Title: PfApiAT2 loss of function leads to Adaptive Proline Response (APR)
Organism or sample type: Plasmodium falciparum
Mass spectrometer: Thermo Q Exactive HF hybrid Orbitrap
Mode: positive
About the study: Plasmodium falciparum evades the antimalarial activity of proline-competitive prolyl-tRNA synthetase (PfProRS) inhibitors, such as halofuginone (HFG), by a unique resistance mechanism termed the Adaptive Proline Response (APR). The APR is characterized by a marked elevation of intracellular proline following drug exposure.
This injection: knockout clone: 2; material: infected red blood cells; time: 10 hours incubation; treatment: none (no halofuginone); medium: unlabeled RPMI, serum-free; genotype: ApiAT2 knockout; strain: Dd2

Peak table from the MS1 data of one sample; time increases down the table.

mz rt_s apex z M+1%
130.154 359 3.5e5 - -
509.160 360 1.3e6 1 27
487.178 360 2.9e6 1 21
303.141 360 2.6e6 1 12
113.054 360 5.0e5 1 11
256.299 361 7.4e5 - -
530.288 361 1.3e6 1 30
214.081 361 3.7e5 - -
508.303 361 2.8e5 - -
159.969 361 1.7e6 - -
131.930 361 8.9e5 - -
172.956 361 8.7e5 - -
274.274 361 8.5e5 1 19
113.964 361 6.5e5 - -
98.512 361 5.3e5 - -
139.988 361 3.1e5 - -
138.995 361 2.8e5 - -
130.154 362 6.9e5 - -
200.201 362 4.4e5 - -
231.143 362 3.7e5 - -
107.070 363 3.8e5 - -
214.100 363 3.7e5 - -
718.537 363 1.7e6 1 44
744.552 363 1.2e6 1 43
298.310 363 1.0e6 1 23
716.521 363 8.5e5 1 29
768.551 363 6.0e5 - -
740.520 363 5.9e5 - -
353.222 363 4.4e5 1 27
747.571 363 3.4e5 - -
617.178 363 3.0e5 - -
328.321 363 8.7e5 1 20
509.291 363 3.5e5 - -
218.211 363 3.3e5 - -
601.439 363 3.2e5 2 78
187.218 364 4.9e5 - -
114.092 364 3.7e5 - -
147.076 365 1.2e6 - -
409.409 365 4.9e5 - -
295.287 365 4.7e5 - -
580.360 365 3.0e5 1 23
245.186 365 3.8e5 - -
230.140 365 2.3e6 - -
146.980 365 1.4e6 - -
158.154 365 2.9e5 - -
137.046 366 3.4e6 - -
203.139 366 2.1e6 1 12
102.128 366 1.1e6 - -
152.057 366 6.6e5 - -
104.107 366 5.5e5 - -
98.512 366 4.8e5 - -
182.190 366 2.9e5 - -
249.185 366 2.9e5 - -
557.849 366 2.8e5 - -
137.046 367 2.6e6 - -
159.969 367 1.2e6 - -
172.956 367 8.1e5 - -
131.930 367 8.0e5 - -
113.964 367 5.0e5 - -
184.986 367 3.8e5 - -
174.953 367 2.9e5 - -
228.098 367 1.8e6 1 12
118.065 367 1.0e6 - -
637.468 367 6.7e5 2 73
250.079 367 1.7e6 1 12
121.966 367 1.0e6 - -
477.170 367 8.4e5 1 17
266.211 367 3.2e5 - -
182.985 368 2.1e6 - -
159.969 368 8.7e5 - -
137.046 368 8.2e5 - -
186.215 369 7.5e5 - -
103.956 369 9.0e5 - -
353.936 369 5.9e5 - -
123.965 369 5.0e5 - -
105.954 369 4.2e5 - -
187.218 369 3.6e5 - -
412.984 369 2.8e5 - -
131.162 370 2.6e6 - -
102.128 370 1.1e6 - -
432.280 370 1.2e6 1 24
186.230 370 6.7e5 - -
83.060 370 8.2e5 - -
187.144 370 3.4e5 - -
101.071 371 8.1e5 - -
121.966 371 6.4e5 - -
214.079 371 3.3e5 - -
437.235 371 4.9e5 - -
147.076 372 2.2e6 1 6
369.383 372 1.3e6 1 28
152.057 372 7.5e5 - -
172.956 372 6.3e5 - -
164.092 372 5.7e5 - -
75.100 372 4.2e5 - -
223.988 372 3.9e5 - -
131.930 372 3.7e5 - -
623.452 372 2.8e5 2 59
102.128 372 1.3e6 - -
126.022 372 2.9e5 - -
466.329 373 3.8e5 1 23
530.324 373 3.5e5 1 29
141.958 373 2.0e6 - -
214.100 373 3.2e5 - -
187.218 373 3.6e5 - -
137.046 374 2.0e6 - -
104.107 374 8.0e5 - -
184.986 374 4.6e5 - -
98.512 374 2.9e5 - -
659.481 375 4.2e5 2 87
300.326 375 3.9e5 - -
528.308 375 3.7e5 - -
282.206 375 5.2e5 - -
502.292 375 7.9e5 1 28
101.071 375 8.9e5 - -
186.213 375 6.5e5 - -
172.956 376 5.9e5 - -
131.930 376 4.5e5 - -
113.964 376 4.3e5 - -
143.959 376 3.5e5 - -
272.258 376 2.8e5 - -
163.133 376 1.7e6 - -
83.060 376 1.2e6 - -
141.958 377 3.4e6 1 4
182.985 377 3.1e6 1 5
159.969 377 1.2e6 - -
480.308 377 7.0e5 1 33
214.079 377 3.6e5 - -
186.233 377 2.6e5 - -
140.143 378 5.2e5 1 13
137.046 379 1.3e6 - -
146.154 379 6.9e5 - -
187.218 380 2.9e5 - -
83.060 380 1.4e6 - -
482.324 380 8.5e5 1 26
144.138 380 3.3e5 - -
186.215 381 5.8e5 - -
107.070 381 3.3e5 - -
141.958 381 2.0e6 - -
163.133 381 1.6e6 - -
137.046 381 9.7e5 - -
104.107 381 7.6e5 - -
172.956 381 5.7e5 - -
681.493 381 4.5e5 2 73
98.512 381 3.6e5 - -
165.113 381 1.2e6 - -
181.026 382 9.5e5 - -
183.024 382 4.3e5 - -
187.218 382 2.9e5 - -
134.045 382 4.4e5 - -
163.133 383 1.6e6 - -
83.060 383 1.6e6 - -
108.081 383 9.8e5 - -
252.195 383 8.6e5 1 17
263.087 383 4.7e5 - -
186.213 383 5.1e5 - -
454.292 384 9.1e5 1 28
790.594 385 3.3e5 1 60
101.071 385 1.1e6 - -
481.261 385 2.7e5 - -
139.123 386 1.0e6 1 8
282.206 386 5.6e5 1 21
476.306 386 9.9e5 1 23
186.215 386 4.8e5 - -
187.218 386 3.2e5 - -
101.071 386 1.2e6 - -
369.084 387 4.9e5 - -
83.060 388 1.5e6 - -
285.289 388 3.2e5 1 18
703.506 388 3.0e5 2 65
187.218 388 2.7e5 - -
131.163 388 5.8e5 - -
125.107 388 6.7e5 - -
102.128 389 2.1e6 - -
146.165 389 5.7e5 1 11
186.213 389 5.3e5 - -
101.071 389 1.9e6 1 6
101.071 390 1.9e6 - -
114.092 390 3.0e5 - -
102.128 390 2.2e6 - -
137.046 390 1.9e6 - -
104.107 390 1.6e6 - -
141.958 390 1.3e6 - -
182.985 390 1.2e6 1 6
125.107 390 9.0e5 - -
171.149 390 8.6e5 1 9
164.092 390 8.2e5 - -
172.956 390 7.5e5 - -
131.930 390 5.7e5 - -
118.086 390 5.2e5 - -
159.969 390 4.9e5 - -
223.988 390 3.6e5 - -
453.343 390 3.3e5 1 28
112.051 390 3.1e5 - -
247.166 390 3.1e5 - -
120.102 390 2.9e5 - -
100.112 390 2.7e5 - -
156.138 391 5.5e5 1 11
407.412 391 3.3e5 1 30
475.325 391 3.2e5 1 31
116.107 391 3.1e5 - -
108.081 391 7.8e5 - -
186.213 391 4.4e5 - -
146.980 392 7.8e5 - -
186.214 392 4.1e5 - -
102.128 392 1.7e6 - -
214.081 392 3.8e5 - -
101.071 393 1.7e6 - -
186.218 393 5.2e5 - -
214.080 393 3.3e5 - -
794.604 393 2.7e6 1 48
792.588 393 1.7e6 1 49
780.632 393 3.1e5 1 51
790.573 393 8.2e5 1 55
92.730 394 2.7e5 - -
92.732 394 1.1e6 - -
780.588 394 6.0e5 1 54
90.177 394 5.8e5 - -
92.844 394 5.3e5 - -
93.067 394 4.8e5 - -
92.731 394 4.5e5 - -
89.840 394 4.0e5 - -
92.508 394 3.5e5 - -
90.065 394 1.3e6 - -
90.177 395 8.0e5 - -
764.557 395 4.9e5 - -
92.956 395 1.3e6 - -
90.177 396 8.4e5 - -
93.068 396 6.2e5 - -
90.064 396 6.1e5 - -
92.954 396 4.4e5 - -
172.956 396 2.8e5 - -
130.159 396 2.0e6 - -
114.066 396 3.8e5 - -
163.133 396 1.4e6 - -
89.616 396 4.2e5 - -
104.107 396 2.8e5 - -
796.619 397 1.0e6 1 46
86.950 397 1.0e6 - -
89.618 397 9.6e5 - -
89.729 397 4.5e5 - -
796.582 397 3.0e6 1 45
89.842 397 2.5e6 1 2
89.953 397 1.3e6 - -
89.840 397 1.1e6 - -
752.556 397 7.7e5 1 58
89.952 397 5.4e5 - -
90.289 397 4.9e5 - -
778.572 397 3.8e5 1 52
86.727 397 3.2e5 - -
795.570 397 1.1e6 - -
770.603 397 9.7e5 1 43
772.619 397 7.0e5 1 41
86.949 397 5.0e5 - -
87.175 397 4.4e5 - -
74.096 398 2.9e6 - -
89.953 398 1.2e6 - -
87.397 398 4.0e5 - -
792.552 398 3.6e5 1 60
90.401 398 2.9e5 - -
205.097 398 2.2e6 1 13
794.567 398 2.2e6 - -
86.951 398 2.0e6 - -
87.062 398 9.5e5 - -
86.727 398 8.1e5 - -
140.143 398 5.6e5 - -
90.289 398 5.5e5 - -
87.061 398 3.6e5 - -
86.838 398 3.4e5 - -
738.541 398 3.0e5 - -
756.587 398 2.6e5 - -
188.070 398 2.2e6 1 13
758.603 398 6.2e5 1 51
768.588 398 1.4e6 1 54
87.509 398 9.9e5 - -
87.509 398 4.0e5 - -
86.725 398 3.3e5 - -
778.538 399 5.5e5 1 48
786.658 399 3.2e5 - -
214.079 399 3.1e5 - -
769.555 399 3.0e5 - -
87.622 399 2.8e6 - -
742.573 399 2.2e6 1 39
745.592 399 1.9e6 - -
798.598 399 1.6e6 1 51
87.734 399 1.3e6 - -
84.508 399 5.4e5 - -
746.596 400 5.3e5 1 20
740.557 400 3.5e5 - -
450.357 400 2.8e5 - -
87.397 400 1.7e6 - -
768.551 400 5.4e5 - -
197.152 400 2.9e5 - -
87.510 400 2.3e6 - -
87.175 400 2.1e6 - -
87.734 400 2.1e6 - -
87.621 400 1.4e6 - -
87.286 400 9.0e5 - -
87.173 400 6.0e5 - -
87.846 400 4.7e5 - -
766.536 400 3.2e5 1 70
196.648 400 2.8e5 - -
84.507 401 5.0e5 - -
87.732 401 5.9e5 - -
426.357 401 1.8e6 1 36
730.573 401 1.7e6 - -
84.507 402 3.0e6 - -
770.568 402 1.1e6 1 50
731.577 402 8.5e5 1 28
728.557 402 3.6e5 1 58
752.521 402 3.4e5 - -
86.065 402 5.6e5 - -
716.557 403 5.4e5 1 49
84.284 403 1.9e6 - -
84.731 403 9.5e5 - -
776.606 403 1.8e6 1 19
84.283 404 8.9e5 - -
84.618 404 2.4e6 - -
84.731 405 1.5e6 - -
190.144 405 9.1e5 2 13
190.395 405 4.0e5 - -
82.951 405 5.8e5 - -
168.906 405 3.2e5 - -
169.017 405 3.0e5 - -
81.617 405 5.6e5 - -
761.644 405 4.8e5 - -
81.393 406 2.8e6 - -
82.951 406 1.3e6 - -
81.392 406 9.2e5 - -
84.060 406 7.1e5 - -
83.062 406 5.5e5 - -
72.081 407 5.2e5 - -
81.169 407 3.1e5 - -
74.096 407 1.5e6 - -
743.540 407 4.9e5 - -
81.729 407 2.1e6 - -
81.505 407 1.5e6 - -
81.728 407 6.0e5 - -
81.170 407 5.1e5 - -
81.840 407 4.3e5 - -
183.640 407 2.8e5 - -
400.341 408 2.3e6 1 25
81.616 408 1.5e6 - -
742.536 408 1.1e6 - -
81.840 408 3.7e5 - -
754.534 408 1.3e6 1 60
78.501 408 3.9e5 - -
791.598 408 8.2e5 - -
80.060 408 8.0e5 - -
128.131 409 1.2e6 - -
80.172 409 3.0e5 - -
78.503 409 2.4e6 - -
793.615 409 1.0e6 1 51
78.279 409 4.6e5 - -
790.588 409 3.2e5 - -
716.520 409 2.7e5 1 66
78.502 409 1.0e6 - -
78.614 409 8.6e5 - -
147.076 409 5.8e5 - -
702.505 409 5.5e5 - -
726.503 409 5.5e5 1 56
130.159 409 1.6e6 - -
792.604 409 3.1e5 - -
214.085 410 6.1e5 - -
798.562 410 4.5e5 1 58
765.584 410 1.2e6 1 46
127.125 410 8.8e5 - -
371.326 410 7.6e5 1 19
182.985 410 4.8e5 - -
104.107 410 4.4e5 - -
164.092 410 3.5e5 - -
141.958 410 3.3e5 - -
163.133 410 1.5e6 - -
72.081 410 7.8e5 - -
774.562 410 7.7e5 1 42
779.598 410 6.6e5 1 35
777.582 410 6.4e5 - -
690.506 410 4.6e5 1 42
184.169 410 3.5e5 - -
386.326 410 3.5e5 - -
796.545 410 3.2e5 1 48
102.091 411 4.0e5 - -
714.503 411 3.3e5 1 39
102.128 411 9.3e5 - -
260.106 411 2.0e6 - -
149.060 411 3.2e5 - -
173.130 412 2.9e6 - -
127.125 412 1.9e6 - -
778.594 412 1.3e6 - -
776.578 412 1.3e6 - -
102.128 412 1.1e6 - -
210.050 412 6.0e5 1 9
700.488 412 6.0e5 1 43
130.050 412 4.2e5 - -
118.065 412 7.9e5 - -
676.489 412 3.6e5 1 38
157.110 412 2.9e5 - -
214.100 412 2.9e5 - -
114.092 412 2.9e5 - -
218.100 413 1.0e6 1 10
564.358 413 4.1e5 1 29
